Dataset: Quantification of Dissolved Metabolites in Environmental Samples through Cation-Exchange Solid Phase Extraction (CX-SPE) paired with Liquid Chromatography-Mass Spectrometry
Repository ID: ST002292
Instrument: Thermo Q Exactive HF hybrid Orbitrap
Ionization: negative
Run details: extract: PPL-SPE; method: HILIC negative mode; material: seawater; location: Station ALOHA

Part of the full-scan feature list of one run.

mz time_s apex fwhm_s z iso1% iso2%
167.053 391 1.4e5 11 - - -
239.140 391 1.3e5 480 - - -
125.899 391 4.2e4 14 - - -
146.985 393 6.2e4 14 - - -
227.417 393 5.0e4 57 - - -
127.076 393 4.1e4 55 - - -
421.170 394 3.8e4 22 - - -
61.002 395 1.6e5 5 - - -
117.055 395 4.9e4 58 - - -
95.984 396 3.9e4 15 - - -
94.963 397 4.7e4 11 - - -
99.044 398 4.1e4 106 - - -
185.105 399 8.2e4 22 - - -
134.894 399 4.9e4 48 - - -
212.016 399 4.2e4 8 - - -
225.089 400 1.2e5 5 - - -
158.072 400 9.4e4 6 - - -
229.084 400 5.2e4 35 - - -
218.069 400 5.1e4 8 - - -
251.105 400 4.7e4 9 - - -
61.009 400 4.3e4 10 - - -
192.089 400 4.3e4 5 - - -
195.067 400 4.3e4 20 - - -
136.862 400 4.2e4 19 - - -
173.083 401 2.4e5 5 - - -
200.094 401 1.4e5 5 - - -
133.040 401 1.3e5 5 - - -
102.055 401 1.2e5 56 - - -
210.078 401 1.2e5 5 - - -
191.094 401 1.1e5 4 - - -
174.067 401 7.8e4 7 - - -
255.100 401 7.7e4 11 - - -
176.082 401 7.5e4 5 - - -
178.062 401 7.4e4 10 - - -
201.089 401 6.4e4 7 - - -
217.072 401 6.0e4 80 - - -
242.105 401 5.9e4 14 - - -
267.100 401 4.8e4 38 - - -
244.084 401 4.6e4 20 - - -
172.070 401 4.4e4 11 - - -
365.125 401 3.8e4 20 - - -
419.187 401 3.8e4 8 - - -
246.100 401 3.7e4 8 - - -
230.068 401 3.7e4 8 - - -
196.074 402 4.9e4 43 - - -
226.010 402 4.0e4 74 - - -
119.034 404 8.9e4 45 - - -
281.249 404 6.3e4 76 - - -
233.924 404 3.7e4 10 - - -
371.219 405 6.4e4 24 - - -
378.146 405 5.0e4 89 - - -
127.039 406 3.8e4 8 - - -
61.027 406 7.2e4 12 - - -
395.135 406 3.9e4 15 - - -
471.944 407 3.8e4 17 - - -
381.156 408 4.0e4 29 - - -
61.009 409 4.7e4 32 - - -
189.066 410 4.4e4 69 - - -
93.008 411 2.0e5 21 - - -
210.059 411 1.9e5 29 - - -
119.024 411 1.4e5 6 - - -
161.083 411 1.0e5 9 - - -
216.089 411 9.6e4 40 - - -
203.093 411 8.6e4 23 - - -
93.019 411 8.2e4 6 - - -
115.029 411 6.4e4 9 - - -
155.035 411 6.3e4 23 - - -
259.083 411 6.2e4 21 - - -
227.105 411 5.1e4 8 - - -
159.030 411 5.0e4 35 - - -
121.059 411 4.3e4 38 - - -
135.019 411 4.1e4 10 - - -
132.020 411 3.8e4 19 - - -
90.009 412 2.5e5 8 - - -
141.001 412 1.3e5 152 - - -
175.062 413 2.1e5 7 - - -
210.078 413 1.0e5 10 - - -
84.044 413 6.9e4 6 - - -
211.912 413 5.4e4 17 - - -
218.105 413 5.1e4 9 - - -
252.101 413 4.6e4 10 - - -
153.030 413 3.9e4 11 - - -
170.046 413 3.9e4 4 - - -
66.009 414 2.6e5 22 - - -
92.050 414 1.5e5 94 - - -
162.078 414 1.4e5 7 - - -
111.008 414 5.6e4 43 - - -
223.073 414 5.1e4 8 - - -
134.059 414 3.9e4 29 - - -
61.017 415 2.1e5 10 - - -
195.067 415 5.5e4 51 - - -
93.020 416 5.6e4 12 - - -
100.960 416 4.8e4 20 - - -
61.018 417 1.5e5 10 - - -
560.877 417 4.6e4 27 - - -
94.931 417 4.3e4 20 - - -
168.030 417 3.7e4 18 - - -
61.027 418 6.5e4 23 - - -
420.171 418 5.6e4 52 - - -
94.962 418 4.7e4 35 - - -
94.004 419 6.0e4 12 - - -
212.019 419 5.3e4 20 - - -
126.030 419 4.8e4 29 - - -
220.084 419 4.7e4 11 - - -
204.072 419 4.1e4 17 - - -
61.005 419 3.8e4 15 - - -
214.082 420 1.6e5 24 - - -
395.136 420 5.0e4 26 - - -
61.002 421 1.7e5 12 - - -
381.120 421 4.1e4 8 - - -
74.993 421 4.0e4 19 - - -
235.073 421 4.0e4 25 - - -
241.218 421 3.8e4 15 - - -
108.019 422 1.5e5 8 - - -
98.035 422 7.5e4 17 - - -
139.051 422 7.4e4 17 - - -
177.042 422 3.7e4 15 - - -
116.024 423 1.6e5 6 - - -
89.013 423 1.4e5 5 - - -
174.078 423 1.1e5 7 - - -
174.067 423 8.8e4 10 - - -
212.133 423 6.0e4 67 - - -
212.876 423 4.9e4 48 - - -
94.997 423 4.5e4 7 - - -
147.056 423 4.0e4 20 - - -
226.073 423 4.0e4 12 - - -
157.012 423 3.8e4 27 - - -
227.413 424 4.0e4 10 - - -
309.110 424 3.7e4 50 - - -
108.045 424 3.7e4 22 - - -
245.067 425 3.8e4 37 - - -
378.146 426 5.2e4 28 - - -
212.016 426 5.1e4 25 - - -
310.130 427 5.7e4 66 - - -
227.416 427 4.4e4 10 - - -
366.036 427 4.3e4 29 - - -
365.125 428 4.5e4 17 - - -
179.057 429 1.8e5 5 - - -
202.073 429 1.7e5 22 - - -
160.062 429 1.6e5 4 - - -
200.094 429 1.4e5 5 - - -
151.062 429 1.4e5 10 - - -
225.089 429 1.4e5 5 - - -
178.062 429 9.0e4 5 - - -
211.062 429 5.6e4 36 - - -
176.046 429 4.8e4 17 - - -
158.035 429 4.7e4 5 - - -
164.057 429 4.6e4 14 - - -
206.068 429 4.2e4 13 - - -
61.027 430 7.4e4 43 - - -
328.156 430 4.0e4 17 - - -
110.939 431 4.2e4 13 - - -
265.149 431 3.8e4 31 - - -
61.010 432 4.3e4 26 - - -
144.066 433 7.6e4 29 - - -
94.997 433 5.4e4 78 - - -
337.130 433 4.9e4 6 - - -
117.045 434 4.6e4 20 - - -
170.101 435 5.7e4 147 - - -
221.155 435 3.8e4 34 - - -
79.956 436 2.3e5 159 - - -
131.084 437 2.5e5 14 - - -
146.054 437 4.9e4 7 - - -
255.088 437 4.2e4 62 - - -
302.001 437 3.7e4 10 - - -
134.864 438 7.1e4 15 - - -
209.934 438 4.4e4 20 - - -
367.104 438 4.0e4 7 - - -
179.057 439 2.2e5 5 - - -
200.094 439 1.5e5 6 - - -
167.053 439 1.3e5 46 - - -
241.084 439 8.4e4 7 - - -
141.066 439 6.0e4 6 - - -
149.083 439 5.9e4 6 - - -
192.089 439 5.8e4 9 - - -
421.170 439 4.8e4 40 - - -
178.073 439 4.8e4 13 - - -
218.105 439 4.5e4 12 - - -
252.101 439 4.0e4 10 - - -
103.039 439 3.7e4 53 - - -
164.035 440 7.5e4 103 - - -
212.134 440 4.6e4 21 - - -
152.071 440 4.2e4 25 - - -
182.058 440 4.1e4 19 - - -
108.995 440 3.9e4 97 - - -
212.018 441 5.5e4 24 - - -
61.002 441 1.8e5 7 - - -
137.024 443 7.2e4 12 - - -
63.991 443 3.9e4 10 - - -
257.940 444 9.8e4 66 - - -
61.998 444 5.7e4 21 - - -
94.963 444 5.0e4 30 - - -
230.068 444 4.1e4 8 - - -
115.029 445 4.7e4 12 - - -
240.089 445 4.4e4 11 - - -
227.413 446 4.9e4 37 - - -
123.901 447 1.0e5 76 - - -
197.063 447 3.7e4 26 - - -
61.002 448 1.1e5 5 - - -
228.932 448 3.8e4 57 - - -
178.997 450 6.2e4 19 - - -
355.141 451 4.0e4 18 - - -
114.935 452 2.7e5 9 - - -
172.062 453 2.7e5 4 - - -
90.009 453 2.6e5 4 - - -
198.078 453 2.5e5 4 - - -
225.089 453 2.5e5 4 - - -
134.072 453 2.5e5 4 - - -
202.073 453 2.3e5 4 - - -
185.083 453 2.0e5 4 - - -
201.078 453 1.9e5 4 - - -
190.073 453 1.9e5 4 - - -
161.083 453 1.8e5 4 - - -
160.051 453 1.7e5 4 - - -
191.094 453 1.7e5 4 - - -
161.046 453 1.5e5 4 - - -
210.078 453 1.5e5 4 - - -
104.024 453 1.5e5 5 - - -
162.078 453 1.5e5 4 - - -
174.078 453 1.4e5 4 - - -
94.040 453 1.4e5 4 - - -
133.040 453 1.4e5 4 - - -
216.089 453 1.4e5 4 - - -
135.056 453 1.3e5 4 - - -
174.067 453 1.2e5 5 - - -
158.046 453 1.2e5 4 - - -
112.040 453 1.2e5 4 - - -
158.072 453 1.2e5 5 - - -
204.089 453 1.1e5 4 - - -
110.043 453 1.1e5 5 - - -
109.051 453 1.0e5 8 - - -
176.083 453 1.0e5 4 - - -
230.105 453 1.0e5 3 - - -
203.093 453 1.0e5 4 - - -
201.089 453 9.2e4 3 - - -
169.053 453 8.4e4 13 - - -
205.073 453 7.6e4 7 - - -
152.082 453 6.8e4 7 - - -
217.072 453 6.7e4 6 - - -
158.035 453 6.6e4 4 - - -
227.105 453 6.3e4 10 - - -
126.030 453 6.0e4 7 - - -
137.071 453 5.7e4 6 - - -
112.051 453 5.4e4 5 - - -
226.074 453 5.4e4 3 - - -
211.098 453 5.2e4 8 - - -
168.077 453 4.9e4 6 - - -
141.066 453 4.8e4 7 - - -
281.115 453 4.7e4 7 - - -
257.116 453 4.7e4 10 - - -
233.067 453 4.5e4 20 - - -
244.084 453 4.4e4 14 - - -
259.083 453 4.1e4 6 - - -
88.003 453 3.9e4 18 - - -
201.113 454 7.3e4 14 - - -
94.963 454 5.1e4 5 - - -
125.899 454 5.2e4 14 - - -
113.023 454 4.8e4 27 - - -
212.132 456 6.5e4 29 - - -
94.997 456 5.8e4 36 - - -
93.972 456 3.7e4 13 - - -
61.010 457 4.5e4 18 - - -
152.035 457 3.7e4 10 - - -
61.002 458 1.3e5 3 - - -
235.073 458 3.7e4 24 - - -
157.012 460 4.3e4 35 - - -
76.003 461 4.1e4 8 - - -
371.220 463 7.5e4 7 - - -
76.987 463 5.8e4 11 - - -
178.054 463 5.3e4 55 - - -
94.997 463 4.7e4 14 - - -
560.877 464 4.9e4 39 - - -
118.050 465 5.5e4 35 - - -
226.073 465 5.1e4 6 - - -
395.135 465 4.9e4 32 - - -
313.130 465 4.3e4 37 - - -
172.051 465 4.2e4 12 - - -
421.170 465 4.1e4 20 - - -
351.109 465 3.8e4 28 - - -
285.099 465 3.8e4 71 - - -
235.083 465 3.7e4 9 - - -
194.906 467 1.4e5 80 - - -
145.983 467 4.1e4 51 - - -
174.067 468 9.3e4 8 - - -
207.089 468 6.3e4 9 - - -
244.084 468 4.9e4 6 - - -
165.041 468 4.5e4 20 - - -
170.046 468 4.3e4 9 - - -
166.014 468 4.3e4 60 - - -
112.014 468 4.2e4 46 - - -
134.072 468 2.7e5 4 - - -
162.067 468 2.7e5 4 - - -
189.078 468 2.7e5 4 - - -
198.078 468 2.7e5 4 - - -
177.078 468 2.6e5 4 - - -
172.062 468 2.5e5 4 - - -
97.040 468 2.3e5 5 - - -
90.009 468 2.3e5 4 - - -
149.046 468 2.2e5 4 - - -
190.073 468 1.9e5 5 - - -
216.089 468 1.9e5 4 - - -
125.035 468 1.8e5 4 - - -
94.040 468 1.8e5 5 - - -
161.046 468 1.7e5 4 - - -
84.019 468 1.7e5 5 - - -
185.083 468 1.7e5 5 - - -
178.062 468 1.6e5 5 - - -
104.024 468 1.6e5 5 - - -
127.050 468 1.5e5 5 - - -
160.051 468 1.5e5 4 - - -
161.083 468 1.5e5 5 - - -
113.035 468 1.5e5 11 - - -
174.078 468 1.5e5 4 - - -
72.992 468 1.4e5 13 - - -
116.024 468 1.4e5 4 - - -
135.056 468 1.4e5 4 - - -
228.089 468 1.4e5 5 - - -
191.094 468 1.4e5 4 - - -
119.024 468 1.3e5 6 - - -
112.040 468 1.3e5 5 - - -
133.040 468 1.3e5 4 - - -
152.046 468 1.3e5 4 - - -
139.051 468 1.3e5 5 - - -
151.062 468 1.3e5 4 - - -
199.074 468 1.3e5 6 - - -
210.079 468 1.2e5 4 - - -
164.082 468 1.2e5 4 - - -
158.047 468 1.2e5 6 - - -
204.089 468 1.2e5 4 - - -
140.046 468 1.2e5 7 - - -
165.078 468 1.1e5 4 - - -
162.078 468 1.1e5 4 - - -
193.073 468 1.1e5 5 - - -
137.046 468 1.1e5 8 - - -
158.072 468 1.1e5 4 - - -
230.105 468 1.1e5 6 - - -
243.100 468 1.0e5 8 - - -
109.051 468 1.0e5 8 - - -
223.074 468 1.0e5 7 - - -
164.046 468 9.9e4 5 - - -
120.019 468 9.7e4 6 - - -
178.073 468 9.5e4 5 - - -
205.073 468 9.3e4 8 - - -
156.056 468 9.1e4 9 - - -
188.094 468 9.1e4 4 - - -
192.089 468 8.9e4 7 - - -
199.062 468 8.7e4 6 - - -
188.057 468 8.6e4 7 - - -
203.093 468 8.3e4 5 - - -
154.062 468 8.2e4 13 - - -
92.032 468 8.2e4 4 - - -
149.083 468 7.8e4 9 - - -
126.030 468 7.7e4 3 - - -
218.105 468 7.7e4 8 - - -
240.101 468 7.7e4 7 - - -
150.030 468 7.6e4 23 - - -
201.089 468 7.5e4 5 - - -
227.105 468 7.5e4 4 - - -
176.058 468 7.3e4 8 - - -
176.046 468 7.3e4 6 - - -
180.077 468 7.0e4 8 - - -
94.004 468 7.0e4 3 - - -
88.003 468 6.6e4 8 - - -
230.068 468 6.5e4 7 - - -
179.093 468 6.4e4 7 - - -
146.046 468 6.3e4 4 - - -
251.105 468 6.3e4 6 - - -
348.870 468 6.2e4 21 - - -
241.085 468 6.2e4 8 - - -
229.084 468 6.1e4 8 - - -
100.003 468 5.5e4 60 - - -
257.116 468 5.3e4 8 - - -
153.030 468 5.2e4 21 - - -
129.030 468 5.1e4 66 - - -
227.069 468 5.0e4 7 - - -
108.045 468 4.9e4 11 - - -
246.100 468 4.9e4 6 - - -
215.068 468 4.9e4 32 - - -
207.050 468 4.7e4 21 - - -
95.984 468 4.5e4 8 - - -
244.120 468 4.5e4 7 - - -
68.024 468 4.4e4 18 - - -
299.114 468 4.4e4 73 - - -
176.094 468 4.2e4 6 - - -
253.121 468 4.1e4 6 - - -
323.115 468 4.0e4 25 - - -
257.090 468 3.7e4 5 - - -
139.975 468 3.7e4 43 - - -
250.037 469 1.8e5 407 - - -
162.030 469 4.7e4 38 - - -
115.029 469 4.5e4 8 - - -
309.110 469 3.9e4 46 - - -
210.932 471 1.7e5 65 - - -
188.939 471 6.4e4 72 - - -
212.017 471 6.0e4 42 - - -
61.027 471 5.6e4 32 - - -
297.099 471 4.8e4 65 - - -
136.936 471 4.4e4 55 - - -
174.954 472 1.7e5 63 - - -
61.017 472 1.6e5 9 - - -
